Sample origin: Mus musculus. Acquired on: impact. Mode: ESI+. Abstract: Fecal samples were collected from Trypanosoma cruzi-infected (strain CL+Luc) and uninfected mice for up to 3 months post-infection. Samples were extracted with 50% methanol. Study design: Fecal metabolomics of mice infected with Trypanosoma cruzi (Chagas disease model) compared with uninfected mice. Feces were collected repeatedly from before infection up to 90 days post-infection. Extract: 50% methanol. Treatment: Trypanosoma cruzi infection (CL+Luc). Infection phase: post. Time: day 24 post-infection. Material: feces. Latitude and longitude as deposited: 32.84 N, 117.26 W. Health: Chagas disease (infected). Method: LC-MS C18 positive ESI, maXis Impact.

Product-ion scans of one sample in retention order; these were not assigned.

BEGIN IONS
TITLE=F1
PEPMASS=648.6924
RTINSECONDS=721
648.688 100
646.932 6
646.434 10
646.184 5
645.934 8
645.685 29
645.434 27
645.187 34
644.942 6
634.427 5
583.385 4
554.367 4
496.325 4
482.816 5
438.295 4
409.266 5
402.267 5
226.956 4
END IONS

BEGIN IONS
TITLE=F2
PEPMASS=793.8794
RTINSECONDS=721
793.878 100
774.532 4
774.202 5
745.851 5
745.514 12
745.179 23
744.845 15
540.358 5
525.355 4
496.331 4
482.315 6
467.310 4
453.297 5
438.288 5
424.276 6
409.269 5
175.138 4
117.097 5
END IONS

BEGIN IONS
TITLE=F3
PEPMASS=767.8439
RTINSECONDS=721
765.850 3
765.780 2
765.531 7
765.194 12
765.017 3
764.861 28
764.525 36
764.192 28
763.849 2
746.518 7
746.185 12
745.848 32
745.515 66
745.180 100
744.846 94
729.239 2
728.980 2
226.953 3
END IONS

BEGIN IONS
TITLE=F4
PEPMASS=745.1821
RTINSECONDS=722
745.183 100
737.503 6
679.463 5
621.420 5
563.378 4
554.374 5
525.353 5
505.337 5
496.835 3
496.333 7
467.813 4
467.312 8
447.296 5
438.291 7
409.270 6
389.254 4
380.250 4
117.097 4
END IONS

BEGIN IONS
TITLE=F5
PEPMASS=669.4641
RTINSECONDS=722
667.449 63
667.202 50
666.948 48
666.710 80
666.461 100
666.213 87
665.955 55
525.356 49
482.312 36
467.816 32
467.309 41
447.286 45
438.293 37
409.275 36
226.956 51
175.136 34
158.971 37
117.098 46
END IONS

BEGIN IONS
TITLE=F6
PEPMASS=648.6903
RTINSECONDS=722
648.690 100
646.923 7
646.431 9
645.937 7
645.686 15
645.435 21
645.184 17
525.354 6
504.330 4
497.338 4
496.339 5
467.313 7
438.287 4
431.284 5
417.270 5
380.251 6
175.137 5
117.095 4
END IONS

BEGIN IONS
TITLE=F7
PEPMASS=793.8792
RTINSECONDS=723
793.881 100
745.851 6
745.516 9
745.185 16
744.850 16
737.505 5
540.358 4
511.337 5
496.333 5
482.319 4
467.312 4
453.297 6
438.295 5
424.274 5
419.263 4
409.271 5
175.138 5
117.097 4
END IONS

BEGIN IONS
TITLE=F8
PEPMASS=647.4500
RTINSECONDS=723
645.939 13
645.686 62
645.436 87
645.189 100
644.934 90
612.415 12
583.389 12
548.368 15
496.829 11
496.329 15
467.813 11
467.309 14
453.297 16
438.285 17
424.275 15
409.267 16
403.259 16
117.096 13
END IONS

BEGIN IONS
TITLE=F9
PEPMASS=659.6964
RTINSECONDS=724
659.697 100
656.438 3
656.187 3
555.369 3
554.881 3
526.340 4
525.349 4
512.330 3
504.324 4
496.332 5
482.314 3
467.812 3
467.313 5
453.298 3
438.291 4
424.275 3
409.270 4
389.254 3
END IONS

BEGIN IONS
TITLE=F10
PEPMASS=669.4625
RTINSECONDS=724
667.456 60
666.709 100
666.461 89
666.212 94
665.954 49
621.420 38
563.373 41
554.376 55
525.357 53
496.332 60
467.312 50
447.301 45
438.289 49
409.271 60
389.243 40
226.957 66
133.092 40
117.098 55
END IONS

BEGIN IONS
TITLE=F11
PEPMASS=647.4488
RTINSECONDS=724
647.439 38
645.933 20
645.694 36
645.436 73
645.184 100
644.935 73
569.379 21
554.882 17
525.363 18
518.353 17
511.332 21
496.333 32
467.313 24
460.304 17
446.791 18
438.289 29
175.137 17
117.097 25
END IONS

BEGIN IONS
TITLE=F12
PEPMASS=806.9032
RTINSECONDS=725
795.548 54
621.421 54
563.377 61
562.372 56
533.348 66
504.330 60
496.333 54
475.310 88
467.315 70
447.295 59
446.293 69
438.290 73
388.247 56
233.180 51
175.140 78
157.127 79
117.097 100
99.087 62
END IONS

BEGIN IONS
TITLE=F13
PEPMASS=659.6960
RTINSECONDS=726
659.698 100
656.449 3
656.192 3
584.389 3
554.376 3
526.347 3
525.353 3
512.328 2
504.331 3
489.325 3
467.310 3
460.303 2
438.294 4
431.284 3
409.272 4
389.253 3
367.228 3
117.097 3
END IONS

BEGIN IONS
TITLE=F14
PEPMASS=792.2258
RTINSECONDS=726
767.516 54
745.518 87
745.182 100
744.848 79
737.506 49
540.363 60
525.354 43
511.336 48
505.339 42
496.331 64
482.318 58
467.812 43
453.297 67
447.297 49
438.292 57
424.276 59
175.139 46
117.098 73
END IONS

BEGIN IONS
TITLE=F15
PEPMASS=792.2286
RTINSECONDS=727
767.512 73
745.514 64
745.179 98
744.848 93
679.459 65
511.336 83
505.334 65
496.331 71
482.319 83
467.311 90
453.295 100
438.290 66
424.276 74
409.269 64
389.253 72
175.139 96
117.097 98
99.087 64
END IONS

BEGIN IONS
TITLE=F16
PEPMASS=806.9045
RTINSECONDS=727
795.547 49
695.456 54
562.373 59
533.353 43
525.354 51
505.336 40
504.334 52
496.335 38
475.307 48
467.310 38
447.294 40
446.290 47
438.292 54
417.264 40
233.180 39
175.139 52
117.097 100
99.087 50
END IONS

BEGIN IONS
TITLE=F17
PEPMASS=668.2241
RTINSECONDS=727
666.708 39
666.459 72
666.208 100
665.955 37
648.943 56
648.687 42
621.411 34
563.369 40
554.376 37
525.352 60
496.333 54
467.310 48
447.286 32
438.293 50
409.271 46
380.253 31
226.956 46
117.097 37
END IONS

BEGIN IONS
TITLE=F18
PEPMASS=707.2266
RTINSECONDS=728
707.227 100
705.466 9
704.975 7
704.476 7
704.225 15
703.977 21
703.720 18
670.697 9
670.451 6
467.316 9
447.292 7
439.279 7
432.274 8
389.250 6
157.128 8
117.096 7
115.081 6
99.088 7
END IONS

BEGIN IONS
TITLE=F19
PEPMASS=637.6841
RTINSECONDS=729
637.683 100
634.930 6
634.675 13
634.427 15
634.178 14
583.396 6
554.892 5
554.377 6
511.337 7
496.335 11
467.313 8
447.292 6
438.289 11
409.268 8
389.257 5
380.250 5
226.958 7
117.098 7
END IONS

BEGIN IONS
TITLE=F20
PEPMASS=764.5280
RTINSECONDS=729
764.529 100
760.858 11
760.520 7
745.850 15
745.516 33
745.180 69
744.847 54
737.500 6
679.463 10
554.374 7
525.357 9
505.337 6
496.332 9
467.312 11
447.293 8
438.293 10
409.270 10
117.096 6
END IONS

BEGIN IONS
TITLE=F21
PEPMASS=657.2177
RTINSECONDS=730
612.413 46
555.370 46
525.349 75
518.340 54
496.332 93
489.324 52
483.300 64
467.811 52
467.312 69
461.294 46
460.304 48
447.292 73
438.292 75
409.271 72
403.259 49
380.244 52
175.137 61
117.098 100
END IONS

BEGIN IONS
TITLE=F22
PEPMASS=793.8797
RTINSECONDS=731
793.880 100
745.179 5
744.846 4
737.504 4
569.381 3
540.359 6
511.337 5
496.332 3
482.317 5
467.309 3
453.297 5
438.289 5
424.275 6
409.269 4
175.138 3
157.127 3
117.096 4
99.088 3
END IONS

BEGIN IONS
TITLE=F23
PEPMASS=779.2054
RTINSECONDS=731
779.205 100
759.522 5
737.501 4
554.378 4
505.340 4
496.333 4
489.324 5
467.312 5
460.806 4
460.305 6
447.295 4
438.293 6
433.279 4
431.283 5
409.270 4
402.261 4
175.137 5
117.097 5
END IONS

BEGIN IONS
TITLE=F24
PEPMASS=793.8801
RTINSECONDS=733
793.880 100
767.509 3
745.516 3
745.184 5
737.503 3
679.455 3
569.375 3
540.358 4
511.336 3
496.332 4
482.317 4
467.310 4
453.297 4
424.277 3
419.263 3
409.272 3
175.138 3
117.097 3
END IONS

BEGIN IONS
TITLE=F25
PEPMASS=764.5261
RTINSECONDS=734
764.528 100
761.195 8
760.861 6
746.177 6
745.850 12
745.514 27
745.178 56
744.845 57
612.418 6
583.393 7
554.369 7
525.352 7
497.335 5
496.831 6
467.311 5
438.793 7
438.289 8
409.262 5
END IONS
